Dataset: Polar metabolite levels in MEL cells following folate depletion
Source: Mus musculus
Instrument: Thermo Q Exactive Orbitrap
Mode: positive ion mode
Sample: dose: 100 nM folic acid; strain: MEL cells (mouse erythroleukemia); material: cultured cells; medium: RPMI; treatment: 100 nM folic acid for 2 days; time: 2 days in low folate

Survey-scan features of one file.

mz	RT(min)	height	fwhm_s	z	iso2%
376.539	9.46	6.1e4	9	-	-
373.037	9.48	2.1e5	15	-	-
442.089	9.48	1.0e5	14	-	-
374.041	9.48	9.9e4	9	-	-
255.016	9.50	7.5e5	8	-	-
113.023	9.50	6.7e5	20	-	-
222.097	9.50	6.2e5	23	-	-
233.076	9.50	6.1e5	11	-	-
382.043	9.50	6.0e5	18	-	-
394.078	9.50	4.1e5	23	-	-
364.557	9.50	3.8e5	7	-	-
133.053	9.50	2.5e5	9	-	-
430.064	9.50	1.4e5	14	-	-
393.082	9.50	1.3e5	9	-	-
405.143	9.50	1.2e5	14	-	-
393.290	9.50	1.2e5	16	-	-
362.076	9.50	9.1e4	11	-	-
358.980	9.50	7.3e4	5	-	-
509.083	9.50	6.9e4	7	-	-
403.093	9.50	6.2e4	7	-	-
313.176	9.50	6.1e4	7	-	-
271.032	9.52	7.5e4	7	-	-
376.042	9.53	8.0e5	26	-	-
492.112	9.53	5.7e5	17	-	-
384.042	9.53	3.8e5	15	-	-
483.109	9.53	3.8e5	11	1	-
360.150	9.53	2.5e5	14	1	-
171.017	9.53	2.5e5	9	-	-
336.064	9.53	2.4e5	11	-	-
255.058	9.53	2.3e5	8	-	-
351.055	9.53	2.2e5	16	-	-
70.029	9.53	2.2e5	9	-	-
331.062	9.53	2.2e5	11	-	-
231.097	9.53	2.2e5	30	-	-
317.078	9.53	2.0e5	6	-	-
743.084	9.53	2.0e5	11	-	-
365.130	9.53	1.7e5	8	-	-
210.196	9.53	1.2e5	11	-	-
253.065	9.53	1.2e5	10	-	-
365.012	9.53	1.2e5	11	-	-
240.048	9.53	1.2e5	9	-	-
345.069	9.53	1.1e5	7	-	-
387.070	9.53	1.1e5	5	-	-
396.094	9.53	1.0e5	7	-	-
377.058	9.53	1.0e5	14	-	-
324.148	9.53	1.0e5	11	-	-
432.154	9.53	9.8e4	5	-	-
347.039	9.53	9.4e4	9	-	-
258.072	9.53	7.4e4	5	-	-
318.106	9.53	7.3e4	5	-	-
321.033	9.53	7.1e4	5	-	-
285.069	9.53	6.9e4	7	-	-
313.012	9.53	6.8e4	5	-	-
311.123	9.53	6.6e4	11	-	-
451.159	9.53	6.4e4	9	-	-
282.221	9.53	6.3e4	5	-	-
383.111	9.53	6.0e4	5	-	-
416.067	9.55	4.2e5	24	1	13
545.092	9.55	1.6e5	11	1	-
142.022	9.57	7.6e5	18	-	-
133.065	9.57	7.5e5	9	-	-
190.071	9.57	4.9e5	11	-	-
266.087	9.57	4.6e5	14	-	-
263.087	9.57	3.0e5	9	-	-
361.171	9.57	2.8e5	11	-	-
272.043	9.57	2.0e5	16	-	-
435.020	9.57	1.9e5	15	-	-
204.134	9.57	1.7e5	9	-	-
411.033	9.57	1.6e5	5	-	-
450.104	9.57	1.2e5	9	-	-
456.208	9.57	1.2e5	9	-	-
395.082	9.57	1.0e5	11	-	-
285.031	9.57	9.8e4	5	-	-
470.081	9.57	7.1e4	7	-	-
462.113	9.57	7.1e4	5	-	-
377.087	9.61	8.1e5	27	-	-
379.087	9.61	4.9e5	20	-	-
377.038	9.61	3.5e5	24	-	-
87.044	9.61	2.0e5	11	-	-
368.049	9.61	1.9e5	15	-	-
392.022	9.61	1.8e5	27	-	-
412.138	9.61	1.6e5	11	-	-
333.175	9.61	1.4e5	10	-	-
523.072	9.61	1.3e5	14	-	-
279.686	9.61	1.3e5	11	-	-
384.079	9.61	1.2e5	7	-	-
335.102	9.61	1.0e5	11	-	-
491.112	9.61	8.4e4	7	-	-
419.188	9.61	8.0e4	9	-	-
372.546	9.65	7.6e5	9	-	-
308.120	9.65	6.7e5	11	-	-
76.020	9.65	6.2e5	14	-	-
308.130	9.65	3.9e5	11	-	-
213.098	9.65	2.6e5	14	-	-
144.065	9.65	2.5e5	14	-	-
307.083	9.65	2.3e5	7	-	-
288.092	9.65	1.5e5	7	-	-
300.092	9.65	1.1e5	11	-	-
265.103	9.65	8.8e4	7	-	-
482.107	9.67	4.1e5	10	-	-
291.064	9.67	3.8e5	11	-	-
312.090	9.67	1.8e5	9	-	-
162.022	9.68	7.7e5	14	-	-
506.092	9.68	5.5e5	9	1	19
282.081	9.68	3.8e5	7	-	-
326.108	9.68	3.3e5	10	-	-
299.100	9.68	2.9e5	14	-	-
668.140	9.68	2.2e5	9	-	-
370.004	9.68	2.2e5	10	-	-
291.640	9.68	1.8e5	11	-	-
391.193	9.68	1.6e5	11	-	-
266.122	9.68	1.4e5	7	-	-
546.203	9.70	2.2e5	17	-	-
374.000	9.70	8.1e4	9	-	-
77.022	9.72	5.9e5	14	-	-
180.087	9.72	5.6e5	11	-	-
307.942	9.72	4.6e5	9	-	-
245.059	9.72	3.3e5	9	-	-
250.093	9.72	2.8e5	11	-	-
391.182	9.72	1.9e5	11	-	-
372.000	9.72	1.9e5	11	-	-
433.204	9.72	1.2e5	9	-	-
466.099	9.72	1.1e5	7	-	-
522.070	9.74	2.8e5	9	1	-
290.080	9.74	2.4e5	15	-	-
507.113	9.74	6.6e4	20	-	-
523.147	9.76	5.6e5	9	1	-
98.983	9.76	5.5e5	9	-	-
309.129	9.76	4.0e5	12	-	-
256.012	9.76	2.5e5	8	-	-
382.074	9.76	2.0e5	9	-	-
519.178	9.76	2.0e5	12	-	-
522.093	9.78	2.2e5	5	-	-
538.071	9.78	2.1e5	7	-	-
420.072	9.78	6.3e4	18	-	-
368.091	9.80	7.7e5	16	-	-
110.057	9.80	6.4e5	14	-	-
362.039	9.80	5.2e5	7	-	-
494.160	9.80	4.9e5	6	-	-
346.062	9.80	4.8e5	7	-	-
276.195	9.80	4.0e5	7	-	-
508.110	9.80	3.9e5	14	-	-
477.113	9.80	3.3e5	7	1	-
493.091	9.80	2.3e5	7	-	-
353.120	9.80	2.1e5	7	-	-
542.658	9.80	2.0e5	5	-	-
445.072	9.80	2.0e5	17	-	-
382.087	9.82	2.4e5	9	-	-
529.112	9.82	1.1e5	11	-	-
86.096	9.84	8.1e5	9	-	-
446.068	9.84	7.5e5	17	-	-
550.205	9.84	7.1e5	9	-	-
353.096	9.84	7.1e5	11	-	-
266.115	9.84	3.2e5	7	-	-
390.124	9.84	3.1e5	5	-	-
360.117	9.84	2.6e5	5	-	-
405.094	9.84	2.3e5	7	-	-
421.110	9.85	9.0e4	11	-	-
536.163	9.85	6.3e4	20	-	-
279.686	9.87	5.4e5	7	-	-
80.973	9.87	4.8e5	11	-	-
500.148	9.87	4.7e5	10	1	-
367.163	9.87	4.2e5	7	-	-
263.049	9.87	3.6e5	7	-	-
91.743	9.87	3.3e5	11	-	-
367.095	9.87	3.0e5	7	-	-
378.123	9.87	2.8e5	9	-	-
330.064	9.87	2.4e5	7	-	-
516.126	9.87	2.2e5	11	-	-
480.113	9.89	3.8e5	9	1	-
447.070	9.89	6.0e4	16	-	-
85.028	9.91	4.4e5	41	-	-
71.073	9.91	3.3e5	16	-	-
297.588	9.91	2.5e5	7	-	-
268.584	9.91	2.2e5	7	-	-
348.051	9.91	1.8e5	7	-	-
395.161	9.95	4.1e5	17	-	-
405.198	9.95	2.7e5	12	1	-
309.129	9.95	2.6e5	7	-	-
369.073	9.95	2.4e5	7	-	-
470.144	9.95	2.4e5	14	-	-
482.198	9.95	2.1e5	9	-	-
509.092	9.95	2.1e5	7	-	-
327.008	9.95	1.9e5	7	-	-
390.071	9.95	1.8e5	7	-	-
464.135	9.95	1.7e5	11	-	-
560.078	9.99	7.7e5	14	-	-
345.105	9.99	5.1e5	14	1	-
130.159	9.99	3.6e5	230	-	-
285.119	9.99	2.9e5	9	-	-
263.002	9.99	2.1e5	7	-	-
264.054	9.99	1.8e5	17	-	-
374.096	9.99	1.3e5	11	-	-
280.114	9.99	1.3e5	5	-	-
391.017	9.99	1.2e5	14	-	-
428.108	9.99	1.1e5	14	-	-
463.168	9.99	1.1e5	7	-	-
329.004	9.99	1.1e5	11	-	-
351.041	10.02	6.9e5	13	1	-
116.071	10.02	5.2e5	39	-	-
165.088	10.02	5.0e5	46	-	-
115.123	10.02	4.6e5	48	-	-
490.176	10.02	2.5e5	13	-	-
441.137	10.02	2.4e5	9	1	-
375.040	10.02	1.9e5	7	1	-
274.068	10.02	1.2e5	9	-	-
504.179	10.02	1.1e5	7	-	-
383.038	10.02	1.1e5	7	-	-
319.044	10.02	1.0e5	9	-	-
548.171	10.02	1.0e5	7	-	-
297.043	10.02	9.7e4	18	-	-
359.155	10.02	9.2e4	7	-	-
302.084	10.02	9.1e4	9	-	-
381.079	10.02	9.0e4	9	-	-
300.644	10.02	9.0e4	7	-	-
396.164	10.02	8.8e4	11	-	-
348.139	10.02	7.8e4	9	-	-
360.150	10.04	6.5e5	16	1	-
298.039	10.04	5.4e5	32	-	-
281.062	10.04	3.8e5	19	1	-
358.122	10.04	2.4e5	9	-	-
365.105	10.04	2.0e5	13	-	-
278.087	10.04	8.7e4	9	-	-
74.024	10.06	3.8e5	14	-	-
340.027	10.06	3.8e5	30	1	-
450.019	10.06	2.6e5	14	1	-
173.021	10.06	1.7e5	9	-	-
87.092	10.06	1.6e5	18	-	-
611.099	10.06	1.5e5	23	-	-
291.640	10.06	1.4e5	11	-	-
332.046	10.06	1.4e5	9	-	-
262.139	10.06	1.3e5	7	-	-
389.166	10.06	8.7e4	7	-	-
308.235	10.06	8.0e4	5	-	-
291.069	10.06	8.0e4	7	-	-
335.063	10.06	7.0e4	7	-	-
531.136	10.06	6.8e4	16	-	-
432.281	10.06	6.7e4	7	-	-
284.032	10.06	6.3e4	20	-	-
288.252	10.06	6.1e4	5	-	-
337.090	10.06	6.0e4	7	-	-
364.064	10.08	1.0e5	9	-	-
271.103	10.10	2.2e5	16	-	-
378.150	10.10	2.0e5	14	1	-
219.097	10.10	2.0e5	11	-	-
303.130	10.10	1.9e5	13	-	-
97.028	10.10	1.8e5	7	-	-
72.081	10.10	1.7e5	41	-	-
199.181	10.10	1.7e5	9	-	-
303.067	10.10	1.4e5	11	-	-
256.013	10.10	1.4e5	18	-	-
348.024	10.10	9.1e4	9	-	-
405.068	10.10	8.3e4	7	-	-
409.182	10.10	7.8e4	14	-	-
424.363	10.10	6.7e4	7	-	-
263.088	10.10	6.4e4	11	-	-
428.006	10.10	6.4e4	9	-	-
491.176	10.10	6.0e4	7	-	-
465.993	10.10	6.0e4	7	-	-
286.103	10.12	4.1e5	29	-	-
450.005	10.14	4.8e5	16	1	15
158.165	10.14	3.6e5	46	-	-
302.063	10.14	3.6e5	18	-	-
491.032	10.14	3.2e5	16	1	10
284.053	10.14	2.7e5	17	1	-
195.123	10.14	1.9e5	340	-	-
895.459	10.14	1.6e5	11	-	-
409.138	10.14	1.3e5	25	-	-
264.039	10.14	1.2e5	10	-	-
544.118	10.14	1.2e5	13	-	-
116.053	10.14	9.1e4	11	-	-
322.017	10.14	6.5e4	7	-	-
512.100	10.14	6.1e4	7	-	-
523.087	10.14	6.0e4	14	-	-
489.084	10.16	6.5e4	11	-	-
148.067	10.18	3.9e5	18	-	-
245.061	10.18	3.6e5	11	-	-
194.118	10.18	2.8e5	258	-	-
127.061	10.18	2.7e5	14	-	-
766.098	10.18	2.2e5	9	-	-
339.091	10.18	2.1e5	11	-	-
468.016	10.18	2.1e5	13	-	-
353.120	10.18	1.7e5	19	-	-
646.153	10.18	1.7e5	14	-	-
360.060	10.18	1.6e5	7	-	-
291.130	10.18	1.5e5	8	1	-
486.123	10.18	1.0e5	11	-	-
761.586	10.18	9.7e4	11	-	-
256.094	10.18	9.0e4	14	-	-
339.042	10.18	8.9e4	9	-	-
276.166	10.18	7.8e4	9	-	-
306.075	10.18	7.3e4	14	-	-
345.140	10.18	6.8e4	11	-	-
259.238	10.18	6.7e4	7	-	-
418.043	10.18	6.5e4	11	-	-
265.050	10.18	6.0e4	9	-	-
377.026	10.19	1.3e5	13	-	-
228.196	10.21	7.1e5	353	-	-
310.113	10.21	5.6e5	21	-	-
479.130	10.21	4.8e5	8	1	-
249.063	10.21	4.0e5	16	-	-
250.092	10.21	3.4e5	10	-	-
111.092	10.21	3.2e5	46	-	-
378.071	10.21	2.9e5	10	-	-
172.116	10.21	2.8e5	216	-	-
399.250	10.21	2.6e5	170	-	-
511.097	10.21	2.4e5	11	-	-
417.048	10.21	2.3e5	11	-	-
131.118	10.21	2.2e5	21	-	-
184.157	10.21	2.0e5	11	-	-
814.238	10.21	1.7e5	9	-	-
431.384	10.21	1.6e5	165	-	-
322.043	10.21	1.6e5	10	-	-
402.065	10.21	1.6e5	10	1	-
431.072	10.21	1.5e5	9	-	-
786.599	10.21	1.5e5	23	-	-
255.046	10.21	1.0e5	13	-	-
297.059	10.21	1.0e5	16	-	-
443.043	10.21	9.0e4	11	-	-
269.211	10.21	8.2e4	14	-	-
330.263	10.21	7.7e4	200	-	-
394.352	10.21	7.4e4	7	-	-
267.107	10.21	7.3e4	7	-	-
251.166	10.21	6.8e4	14	-	-
88.076	10.25	4.7e5	67	-	-
946.150	10.25	4.2e5	11	-	-
97.029	10.25	3.9e5	11	-	-
174.040	10.25	3.4e5	44	-	-
634.126	10.25	3.0e5	9	-	-
112.050	10.25	3.0e5	18	-	-
337.040	10.25	2.9e5	11	-	-
325.043	10.25	2.8e5	14	-	-
374.041	10.25	2.7e5	9	-	-
258.037	10.25	2.6e5	10	-	-
82.014	10.25	2.2e5	46	-	-
760.583	10.25	2.1e5	34	-	-
462.112	10.25	1.9e5	10	-	-
158.154	10.25	1.9e5	532	-	-
273.119	10.25	1.6e5	10	-	-
318.045	10.25	1.5e5	9	-	-
182.165	10.25	1.4e5	106	-	-
300.084	10.25	1.2e5	10	-	-
249.108	10.25	1.1e5	9	-	-
420.332	10.25	9.7e4	121	-	-
313.143	10.25	9.2e4	152	-	-
172.072	10.25	9.1e4	14	-	-
332.085	10.25	9.0e4	9	-	-
326.070	10.25	9.0e4	18	-	-
432.238	10.25	8.7e4	7	-	-
360.116	10.25	8.7e4	7	-	-
312.058	10.25	8.6e4	9	-	-
364.136	10.25	7.3e4	7	-	-
388.181	10.25	6.8e4	16	-	-
464.373	10.25	6.8e4	64	-	-
498.124	10.25	6.2e4	11	-	-
422.036	10.27	7.7e5	14	1	2
428.179	10.27	3.2e5	13	1	-
405.009	10.29	7.0e5	13	1	-
205.082	10.29	4.2e5	25	-	-
274.092	10.29	3.4e5	11	-	-
755.141	10.29	3.1e5	16	-	-
292.102	10.29	2.7e5	13	-	-
168.065	10.29	2.7e5	16	-	-
572.067	10.29	1.6e5	14	-	-
181.083	10.29	1.4e5	14	-	-
183.992	10.29	1.4e5	11	-	-
282.118	10.29	1.2e5	15	-	-
120.065	10.29	1.2e5	16	-	-
456.201	10.29	1.1e5	9	-	-
229.199	10.29	1.1e5	212	-	-
746.605	10.29	1.1e5	21	-	-
324.216	10.29	1.0e5	358	-	-
252.144	10.29	9.6e4	11	-	-
275.052	10.29	9.2e4	9	-	-
246.110	10.29	8.6e4	9	-	-
275.135	10.29	8.5e4	11	-	-
488.358	10.29	7.5e4	16	-	-
352.320	10.29	6.4e4	9	-	-
332.156	10.31	6.5e4	16	-	-
166.071	10.33	6.6e5	16	-	-
144.066	10.33	3.3e5	16	-	-
646.042	10.33	1.5e5	16	-	-
126.055	10.33	1.5e5	16	-	-
239.148	10.33	1.3e5	363	-	-
653.145	10.33	1.2e5	14	-	-
608.139	10.33	1.2e5	9	-	-
428.275	10.33	1.0e5	52	-	-
509.068	10.33	8.5e4	9	1	-
322.017	10.33	7.6e4	9	-	-
283.059	10.33	6.1e4	7	-	-
319.124	10.33	6.0e4	11	-	-
184.082	10.37	6.2e5	7	-	-
171.005	10.37	5.6e5	14	-	-
149.023	10.37	4.4e5	546	-	-
202.180	10.37	4.2e5	543	-	-
199.180	10.37	2.2e5	437	-	-
652.052	10.37	2.1e5	16	-	-
436.342	10.37	1.9e5	515	-	-
184.008	10.37	1.5e5	14	-	-
105.110	10.37	1.2e5	34	-	-
